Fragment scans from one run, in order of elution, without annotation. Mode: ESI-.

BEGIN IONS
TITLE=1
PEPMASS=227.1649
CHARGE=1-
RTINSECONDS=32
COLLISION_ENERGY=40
57.033 10
60.944 5
139.160 6
183.139 9
227.165 100
END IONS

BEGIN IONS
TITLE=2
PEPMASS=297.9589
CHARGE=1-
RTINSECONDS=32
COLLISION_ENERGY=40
53.026 6
77.964 100
184.043 14
297.959 69
END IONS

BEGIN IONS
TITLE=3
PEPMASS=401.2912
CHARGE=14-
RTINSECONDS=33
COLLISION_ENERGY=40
499.353 84
526.093 77
908.540 74
5556.859 100
END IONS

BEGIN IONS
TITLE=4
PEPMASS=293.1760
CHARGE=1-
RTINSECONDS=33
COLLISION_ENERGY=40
71.013 6
96.959 3
136.087 9
177.091 5
192.114 10
193.159 16
205.123 6
218.095 3
220.146 52
221.154 100
221.179 3
236.105 77
249.186 6
293.176 20
END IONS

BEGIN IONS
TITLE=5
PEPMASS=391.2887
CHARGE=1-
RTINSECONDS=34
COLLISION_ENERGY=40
59.013 100
123.967 5
145.082 5
180.107 5
185.143 5
301.772 8
301.805 9
341.828 5
END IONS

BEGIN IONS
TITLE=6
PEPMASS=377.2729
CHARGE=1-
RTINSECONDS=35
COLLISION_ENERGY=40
55.384 58
58.408 56
64.014 55
71.216 57
106.246 58
173.128 55
181.386 61
206.548 66
301.788 100
END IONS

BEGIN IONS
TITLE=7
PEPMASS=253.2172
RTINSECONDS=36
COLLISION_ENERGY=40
253.147 2
253.186 5
253.217 100
253.248 3
END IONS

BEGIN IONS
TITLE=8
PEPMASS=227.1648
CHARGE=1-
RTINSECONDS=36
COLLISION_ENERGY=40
59.013 12
147.008 13
174.192 12
183.902 11
199.134 20
227.165 100
END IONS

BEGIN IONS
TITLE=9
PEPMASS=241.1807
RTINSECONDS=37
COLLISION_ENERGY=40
69.997 10
197.154 22
219.120 9
241.181 100
END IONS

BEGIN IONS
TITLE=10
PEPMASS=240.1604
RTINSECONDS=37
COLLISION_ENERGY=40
76.992 16
126.901 20
196.170 37
240.160 100
END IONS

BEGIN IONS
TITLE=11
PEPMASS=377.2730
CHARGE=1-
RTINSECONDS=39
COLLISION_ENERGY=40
58.856 60
73.212 52
119.857 54
175.781 57
301.786 100
367.699 59
END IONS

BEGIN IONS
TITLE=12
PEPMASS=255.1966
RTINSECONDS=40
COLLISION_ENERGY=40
78.028 4
118.147 4
154.947 7
172.959 5
212.116 5
255.197 100
END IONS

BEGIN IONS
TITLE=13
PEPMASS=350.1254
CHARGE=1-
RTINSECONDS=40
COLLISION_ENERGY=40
61.090 9
61.987 13
96.959 63
126.010 8
265.148 100
350.128 11
END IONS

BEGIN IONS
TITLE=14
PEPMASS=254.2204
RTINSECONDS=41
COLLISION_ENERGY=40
51.525 13
56.551 12
61.273 13
75.016 14
101.383 14
201.089 13
211.685 14
254.220 100
END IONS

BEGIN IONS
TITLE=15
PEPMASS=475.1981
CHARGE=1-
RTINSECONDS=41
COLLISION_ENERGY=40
53.582 49
58.705 59
110.577 48
117.379 43
132.228 49
301.779 100
301.816 53
END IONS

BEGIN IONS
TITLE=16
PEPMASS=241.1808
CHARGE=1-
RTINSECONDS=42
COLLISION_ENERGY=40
206.790 12
241.181 100
END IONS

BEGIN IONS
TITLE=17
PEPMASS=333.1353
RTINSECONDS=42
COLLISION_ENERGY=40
333.209 100
333.280 72
474.341 20
976.165 22
2952.794 22
END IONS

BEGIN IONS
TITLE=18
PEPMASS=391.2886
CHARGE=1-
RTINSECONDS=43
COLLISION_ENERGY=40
59.013 100
125.064 4
198.789 4
301.799 7
END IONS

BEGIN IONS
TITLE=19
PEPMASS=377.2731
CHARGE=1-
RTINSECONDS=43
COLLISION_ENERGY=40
62.212 43
66.190 37
73.485 54
74.222 43
89.141 40
90.409 51
96.031 43
138.549 49
184.765 50
250.563 50
301.802 100
END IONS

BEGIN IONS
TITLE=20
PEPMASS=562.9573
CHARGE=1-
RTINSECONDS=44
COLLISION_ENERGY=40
117.924 67
165.943 61
228.783 68
301.788 100
END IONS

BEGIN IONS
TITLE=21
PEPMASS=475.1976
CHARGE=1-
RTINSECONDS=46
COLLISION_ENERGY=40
61.987 69
68.096 60
134.031 78
301.799 100
386.263 63
END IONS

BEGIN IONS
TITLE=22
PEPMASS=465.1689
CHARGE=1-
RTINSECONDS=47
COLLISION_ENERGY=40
97.919 54
154.148 59
179.796 57
301.798 100
440.348 59
END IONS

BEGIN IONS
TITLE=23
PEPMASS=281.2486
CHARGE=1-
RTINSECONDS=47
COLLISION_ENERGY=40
73.050 1
281.248 100
END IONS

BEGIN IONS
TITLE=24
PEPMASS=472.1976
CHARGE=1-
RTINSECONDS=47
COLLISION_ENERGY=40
68.024 56
152.841 62
186.102 67
301.778 100
380.986 71
END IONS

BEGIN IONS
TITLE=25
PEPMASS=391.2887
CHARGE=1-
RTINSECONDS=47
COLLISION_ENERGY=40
59.013 100
186.992 5
211.836 4
301.793 7
END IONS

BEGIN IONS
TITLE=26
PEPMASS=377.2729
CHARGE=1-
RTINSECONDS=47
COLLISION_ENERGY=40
77.635 47
103.351 47
153.090 43
301.788 100
END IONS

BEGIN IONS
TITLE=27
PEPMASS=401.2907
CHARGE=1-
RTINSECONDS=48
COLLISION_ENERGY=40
52.967 53
128.871 75
162.093 61
301.798 100
END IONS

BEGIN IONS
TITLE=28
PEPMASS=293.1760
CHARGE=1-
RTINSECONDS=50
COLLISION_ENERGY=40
136.088 24
192.116 29
193.159 60
220.148 42
221.154 100
236.106 67
238.762 9
242.168 9
249.187 24
293.177 58
END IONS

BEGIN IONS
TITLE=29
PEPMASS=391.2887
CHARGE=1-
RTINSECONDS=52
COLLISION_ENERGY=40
59.013 100
66.080 3
119.844 3
160.984 3
173.831 4
301.793 6
END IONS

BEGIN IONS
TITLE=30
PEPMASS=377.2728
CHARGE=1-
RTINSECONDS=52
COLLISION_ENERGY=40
54.988 72
77.912 78
301.804 100
322.812 81
END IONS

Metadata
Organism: Homo sapiens; Rickettsia parkeri
Acquired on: Thermo Q Exactive HF hybrid Orbitrap
Run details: time: 4 days; material: A549 cells; strain: A549; treatment: Rickettsia parkeri infection
Dataset: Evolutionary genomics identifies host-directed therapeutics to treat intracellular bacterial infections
